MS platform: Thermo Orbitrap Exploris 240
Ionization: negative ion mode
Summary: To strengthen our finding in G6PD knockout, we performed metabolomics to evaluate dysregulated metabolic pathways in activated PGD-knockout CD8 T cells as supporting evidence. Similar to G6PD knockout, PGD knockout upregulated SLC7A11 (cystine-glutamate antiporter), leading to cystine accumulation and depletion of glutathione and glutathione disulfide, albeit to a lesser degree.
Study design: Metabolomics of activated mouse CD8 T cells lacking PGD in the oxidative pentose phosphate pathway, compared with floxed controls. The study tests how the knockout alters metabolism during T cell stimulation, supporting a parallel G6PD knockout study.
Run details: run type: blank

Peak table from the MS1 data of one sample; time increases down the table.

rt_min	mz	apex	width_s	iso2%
15.32	121.014	6.5e3	120	-
15.32	312.882	6.4e3	9	-
15.34	276.932	2.4e4	35	-
15.34	270.935	1.7e4	37	-
15.34	468.846	1.1e4	31	-
15.34	234.922	7.4e3	37	-
15.34	396.864	7.3e3	23	-
15.37	408.878	8.3e4	31	-
15.37	254.920	5.3e4	38	-
15.37	336.899	4.7e4	29	-
15.37	332.899	4.2e4	34	-
15.37	426.889	3.9e4	27	-
15.37	278.921	3.8e4	29	-
15.37	372.947	2.6e4	35	-
15.37	259.950	1.8e4	38	-
15.37	282.987	1.5e4	40	-
15.37	335.903	1.4e4	27	-
15.37	295.880	1.3e4	35	-
15.37	258.921	1.1e4	32	-
15.37	434.904	9.7e3	29	-
15.37	337.927	9.6e3	40	-
15.37	252.933	9.6e3	38	-
15.37	357.897	9.5e3	26	-
15.37	252.932	8.1e3	35	-
15.37	434.875	8.0e3	21	-
15.37	468.936	7.8e3	26	-
15.37	285.020	7.7e3	43	-
15.37	338.923	7.0e3	34	-
15.37	382.893	6.2e3	11	-
15.37	234.920	6.1e3	42	-
15.37	247.083	5.7e3	123	-
15.37	312.904	5.1e3	21	-
15.37	458.911	4.7e3	17	-
15.39	294.881	8.9e4	35	-
15.39	348.911	8.3e4	31	-
15.39	314.887	5.2e4	38	-
15.39	372.857	5.1e4	40	-
15.39	300.968	2.2e4	32	-
15.39	354.871	1.5e4	47	-
15.39	486.856	1.1e4	32	-
15.39	318.917	1.0e4	38	-
15.39	199.983	7.3e3	57	-
15.39	265.148	6.7e3	43	-
15.39	414.875	6.3e3	43	-
15.39	257.870	6.0e3	40	-
15.39	323.135	4.9e3	135	-
15.39	192.060	4.9e3	59	-
15.39	259.914	4.5e3	15	-
15.42	338.886	8.7e4	26	9
15.42	236.911	5.6e4	35	-
15.42	302.957	3.6e4	27	-
15.42	355.900	1.7e4	26	-
15.42	380.933	1.3e4	32	-
15.42	478.846	1.1e4	46	-
15.42	277.925	9.3e3	27	-
15.42	417.864	8.5e3	23	-
15.42	232.953	7.1e3	18	-
15.42	272.915	6.6e3	14	-
15.42	432.824	6.5e3	32	-
15.42	428.838	6.1e3	43	-
15.42	496.830	5.2e3	14	-
15.44	235.913	9.6e4	35	-
15.44	358.886	6.9e4	24	-
15.44	362.923	2.3e4	24	-
15.44	337.892	2.3e4	26	-
15.44	276.961	1.7e4	37	-
15.44	398.853	1.5e4	24	-
15.44	390.958	1.5e4	34	-
15.44	494.842	1.3e4	23	-
15.44	292.870	1.2e4	26	-
15.44	378.886	1.2e4	27	-
15.44	476.831	1.1e4	26	-
15.44	415.867	9.8e3	23	-
15.44	410.875	9.7e3	35	-
15.44	450.925	9.5e3	29	-
15.44	301.961	9.1e3	27	-
15.44	275.935	8.1e3	32	-
15.44	360.963	8.0e3	40	-
15.44	427.888	7.1e3	27	-
15.44	414.904	6.2e3	35	-
15.44	113.024	6.1e3	56	-
15.44	241.002	6.0e3	9	-
15.44	299.972	5.5e3	31	-
15.44	361.926	4.9e3	11	-
15.44	292.916	4.6e3	14	-
15.47	331.902	6.3e4	35	-
15.47	356.897	6.2e4	26	-
15.47	280.910	1.8e4	31	-
15.47	436.864	1.7e4	23	-
15.47	95.976	1.5e4	42	-
15.47	232.903	1.3e4	32	-
15.47	392.864	9.8e3	40	-
15.47	340.875	9.7e3	26	-
15.47	372.970	8.6e3	34	-
15.47	372.835	8.1e3	26	-
15.47	354.936	7.9e3	35	-
15.47	450.836	7.2e3	56	-
15.47	312.882	6.7e3	11	-
15.47	440.901	6.7e3	20	-
15.47	272.924	6.2e3	23	-
15.47	261.098	6.1e3	42	-
15.47	374.853	6.0e3	23	-
15.47	504.866	5.9e3	26	-
15.47	396.894	5.5e3	46	-
15.47	340.912	5.2e3	11	-
15.49	338.915	7.8e4	27	-
15.49	336.928	6.6e4	37	-
15.49	315.880	5.0e4	97	-
15.49	392.856	4.8e4	100	-
15.49	270.926	4.3e4	29	-
15.49	416.864	4.1e4	26	-
15.49	316.877	3.5e4	26	-
15.49	348.902	2.4e4	29	-
15.49	227.692	2.3e4	25	-
15.49	418.853	2.0e4	23	-
15.49	260.910	1.8e4	31	-
15.49	438.854	1.5e4	20	-
15.49	174.943	1.4e4	34	-
15.49	320.968	1.3e4	27	-
15.49	312.973	8.0e3	31	-
15.49	356.926	7.4e3	91	-
15.49	395.845	6.9e3	17	-
15.49	154.975	6.6e3	48	-
15.49	410.867	6.5e3	15	-
15.49	396.843	6.2e3	14	-
15.49	212.910	6.1e3	66	-
15.49	400.933	5.2e3	8	-
15.49	271.925	5.0e3	15	-
15.49	233.067	4.9e3	22	-
15.49	276.877	4.5e3	11	-
15.52	296.870	7.0e4	95	-
15.52	174.939	6.1e4	26	-
15.52	434.813	2.6e4	24	-
15.52	78.958	2.2e4	34	-
15.52	357.889	1.5e4	27	-
15.52	228.921	1.4e4	43	-
15.52	236.918	1.3e4	35	-
15.52	350.900	1.2e4	27	-
15.52	416.893	9.3e3	29	-
15.52	339.914	6.3e3	24	-
15.52	168.981	6.2e3	113	-
15.52	311.169	6.2e3	54	-
15.52	184.986	4.7e3	31	-
15.52	298.867	4.6e3	8	-
15.54	255.913	4.5e4	97	-
15.54	252.916	2.9e4	31	-
15.54	256.918	1.8e4	97	-
15.54	194.900	1.4e4	27	-
15.54	254.905	1.4e4	23	-
15.54	260.947	1.1e4	43	-
15.54	189.041	1.1e4	284	-
15.54	398.882	1.1e4	27	-
15.54	234.906	9.2e3	34	-
15.54	436.802	9.0e3	20	-
15.54	354.845	7.5e3	43	-
15.54	234.908	7.4e3	38	-
15.54	297.869	7.2e3	46	-
15.54	452.823	7.1e3	43	-
15.54	518.821	6.2e3	9	-
15.54	382.923	6.2e3	21	-
15.54	460.835	5.9e3	31	-
15.54	276.937	5.9e3	15	-
15.54	223.028	5.2e3	57	-
15.57	416.828	2.4e4	113	-
15.57	380.868	1.1e4	133	-
15.57	454.812	9.5e3	18	-
15.57	378.908	8.4e3	72	-
15.57	219.051	5.1e3	25	-
15.60	372.882	9.7e3	43	-
15.60	217.072	7.0e3	412	-
15.60	118.918	5.9e3	35	-
15.60	205.035	5.7e3	44	-
15.60	432.915	5.5e3	45	-
15.60	161.082	5.4e3	61	-
15.62	276.896	9.4e4	325	-
15.62	254.961	6.5e3	8	-
15.62	412.827	5.7e3	72	-
15.62	494.805	5.4e3	23	-
15.62	206.075	5.1e3	12	-
15.62	347.170	4.9e3	11	-
15.62	90.971	4.8e3	17	-
15.62	159.965	4.6e3	57	-
15.65	194.901	1.2e4	26	-
15.67	165.019	8.2e3	294	-
15.67	480.827	5.2e3	12	-
15.70	278.932	1.9e4	210	-
15.70	316.889	1.3e4	50	-
15.73	298.878	1.2e4	84	-
15.73	193.026	6.0e3	20	-
15.73	400.890	5.5e3	44	-
15.73	234.958	4.9e3	23	-
15.73	302.969	4.6e3	14	-
15.75	181.009	1.7e4	132	-
15.75	474.831	1.1e4	180	-
15.75	380.879	6.5e3	73	-
15.75	218.986	4.8e3	47	-
15.75	181.947	4.3e3	35	-
15.78	298.932	3.1e4	79	-
15.78	320.914	8.0e3	77	-
15.78	141.014	6.6e3	219	-
15.80	260.976	3.7e4	126	-
15.80	358.868	1.9e4	55	-
15.80	334.839	1.1e4	45	-
15.80	430.826	1.0e4	49	-
15.80	498.802	9.0e3	49	-
15.80	163.025	8.0e3	106	-
15.80	342.894	4.7e3	14	-
15.83	352.848	7.4e4	48	-
15.83	275.872	5.0e4	49	-
15.83	272.879	1.6e4	51	-
15.83	576.781	7.8e3	43	-
15.83	178.884	4.9e3	19	-
15.83	277.895	4.8e3	46	-
15.83	183.005	4.6e3	12	-
15.83	298.909	4.2e3	13	-
15.85	111.009	4.0e4	242	-
15.85	198.893	1.7e4	25	-
15.85	536.788	8.4e3	63	-
15.85	276.937	5.6e3	32	-
15.85	149.009	4.8e3	35	-
15.85	414.805	4.8e3	8	-
15.85	472.821	4.7e3	30	-
15.85	514.779	4.3e3	22	-
15.88	197.895	8.7e4	25	-
15.88	496.794	1.5e4	57	-
15.88	276.870	1.3e4	51	-
15.88	254.907	1.1e4	17	-
15.88	196.904	8.7e3	13	-
15.88	194.942	8.7e3	29	-
15.88	436.893	7.7e3	44	-
15.88	218.006	5.8e3	57	-
15.88	186.965	5.4e3	25	-
15.88	176.932	5.3e3	21	-
15.88	272.924	4.9e3	9	-
15.88	90.971	4.8e3	24	-
15.88	193.026	4.8e3	25	-
15.88	562.784	4.4e3	16	-
15.88	458.875	4.0e3	24	-
15.88	292.915	3.5e3	30	-
15.91	454.838	4.0e4	37	-
15.91	256.910	3.1e4	95	-
15.91	194.902	3.0e4	14	-
15.91	354.837	1.8e4	14	-
15.91	194.938	1.7e4	63	-
15.91	173.009	1.4e4	228	-
15.91	196.950	1.3e4	43	-
15.91	256.862	8.7e3	48	-
15.91	196.889	6.2e3	28	-
15.91	176.931	5.3e3	37	-
15.93	356.860	8.3e4	87	-
15.93	394.846	7.8e4	46	6
15.93	275.018	1.7e4	248	-
15.93	352.889	1.4e4	33	-
15.93	296.895	1.1e4	52	-
15.93	390.899	1.0e4	32	-
15.93	510.859	9.7e3	27	-
15.93	398.908	9.5e3	40	-
15.93	454.813	8.8e3	49	-
15.93	335.879	8.0e3	46	-
15.93	330.880	7.4e3	69	-
15.93	432.857	5.7e3	21	-
15.93	276.877	5.5e3	17	-
15.93	220.900	5.4e3	43	-
15.93	303.049	4.7e3	19	-
15.93	376.835	4.4e3	11	-
15.96	534.806	1.7e4	32	-
15.96	376.925	1.3e4	32	-
15.96	474.813	1.2e4	30	-
15.96	136.962	1.2e4	52	-
15.96	178.940	5.8e3	47	-
15.96	372.834	4.0e3	13	-
15.96	238.976	4.0e3	13	-
15.99	198.918	9.8e4	68	-
15.99	412.881	7.4e4	33	-
15.99	434.864	4.5e4	38	-
15.99	476.820	3.2e4	47	-
15.99	414.845	2.0e4	33	-
15.99	512.823	1.2e4	29	-
15.99	436.828	1.1e4	33	-
15.99	158.925	1.0e4	58	-
15.99	574.798	7.8e3	29	-
15.99	194.952	7.6e3	43	-
15.99	194.952	6.3e3	43	-
15.99	225.186	4.6e3	24	-
15.99	179.976	4.4e3	18	-
15.99	485.069	4.3e3	22	-
15.99	132.868	4.1e3	19	-
15.99	616.755	3.7e3	14	-
16.01	238.911	4.3e4	54	-
16.01	532.841	1.7e4	33	-
16.01	554.824	1.1e4	33	-
16.01	596.780	8.0e3	38	-
16.01	280.921	6.4e3	44	-
16.01	336.877	6.1e3	46	-
16.01	142.996	5.0e3	40	-
16.01	215.015	3.7e3	14	-
16.04	336.888	8.6e4	52	-
16.04	98.974	2.3e4	35	-
16.04	516.813	1.1e4	53	-
16.04	576.806	6.7e3	27	-
16.04	380.850	6.3e3	40	-
16.04	196.867	6.0e3	43	-
16.04	540.802	6.0e3	47	-
16.04	598.788	5.5e3	17	-
16.04	250.856	5.1e3	21	-
16.04	74.025	4.9e3	32	-
16.04	148.965	4.9e3	16	-
16.04	180.952	3.7e3	16	-
16.07	318.877	1.0e4	47	-
16.07	352.859	6.5e3	52	-
16.07	342.894	5.5e3	29	-
16.09	396.853	5.0e4	85	-
16.09	456.846	2.9e4	47	-
16.09	200.955	2.8e4	55	-
16.09	478.828	1.8e4	52	-
16.09	500.810	7.6e3	44	-
16.09	556.787	6.1e3	30	-
16.09	538.795	6.0e3	25	-
16.09	314.896	5.8e3	34	-
16.09	158.944	5.5e3	40	-
16.09	420.890	5.0e3	38	-
16.09	186.158	3.8e3	22	-
16.12	260.892	1.9e4	47	-
16.12	118.952	1.5e4	53	-
16.12	418.835	9.0e3	66	-
16.12	224.916	8.9e3	57	-
16.12	141.021	6.6e3	24	-
16.12	338.868	5.1e3	41	-
16.12	230.925	4.4e3	21	-
16.12	173.118	3.8e3	16	-
16.12	456.834	3.5e3	16	-
16.15	141.014	9.8e3	30	-
16.15	240.947	8.9e3	49	-
16.15	105.936	5.5e3	30	-
16.15	178.903	4.9e3	23	-
16.17	214.880	4.9e3	22	-
16.17	198.991	4.2e3	16	-
16.20	227.693	8.0e4	15	-
16.20	227.690	6.0e4	6	-
16.23	456.821	4.7e3	13	-
16.23	254.922	3.7e3	16	-
16.28	100.985	1.5e4	57	-
16.28	137.028	3.9e3	29	-
16.31	115.077	5.0e4	160	-
16.31	78.960	7.1e3	29	-
16.31	252.933	3.8e3	11	-
16.31	372.835	3.4e3	10	-
16.34	218.942	5.4e3	182	-
16.36	269.212	9.3e4	8	-
16.36	293.176	5.9e4	9	-
16.36	281.249	4.0e4	5	-
16.36	269.249	2.6e4	9	-
16.36	253.217	1.5e4	11	-
16.36	183.103	1.5e4	12	-
16.36	261.135	5.7e3	12	-
16.39	241.217	4.3e4	199	-
16.39	239.129	6.0e3	72	-
16.39	196.889	4.5e3	19	-
16.39	460.835	4.2e3	21	-
16.39	340.912	4.2e3	38	-
16.41	103.040	9.7e4	8	-
16.41	74.025	8.4e4	6	-
16.41	75.009	8.2e4	6	-
16.41	128.035	7.7e4	8	-
16.41	352.848	6.0e4	57	-
16.41	238.093	5.2e4	8	-
16.41	164.072	4.5e4	6	-
16.41	185.093	4.0e4	6	-
16.41	127.001	3.1e4	9	-
16.41	169.098	3.0e4	6	-
16.41	117.019	3.0e4	9	-
16.41	179.056	2.7e4	17	-
16.41	641.092	2.6e4	8	-
16.41	143.035	2.5e4	8	-
16.41	181.072	2.5e4	6	-
16.41	112.040	2.4e4	11	-
16.41	123.056	2.4e4	6	-
16.41	102.056	2.3e4	6	-
16.41	194.902	2.3e4	20	-
16.41	71.014	2.3e4	6	-
16.41	221.067	1.9e4	267	-
16.41	300.932	1.8e4	196	-
16.41	112.052	1.8e4	8	-
16.41	227.140	1.7e4	6	-
16.41	332.891	1.7e4	58	-
16.41	410.867	1.7e4	9	-
16.41	118.051	1.6e4	6	-
16.41	142.051	1.3e4	9	-
16.41	197.093	1.3e4	25	-
16.41	117.056	1.3e4	11	-
16.41	240.100	1.2e4	8	-
16.41	135.045	1.0e4	55	-
16.41	207.051	1.0e4	18	-
16.41	140.986	1.0e4	8	-
16.41	430.826	9.7e3	20	-
16.41	452.823	9.3e3	44	-
16.41	470.834	9.3e3	19	-
16.41	86.025	9.1e3	22	-
16.41	518.777	6.6e3	52	-
16.41	203.082	6.6e3	77	-
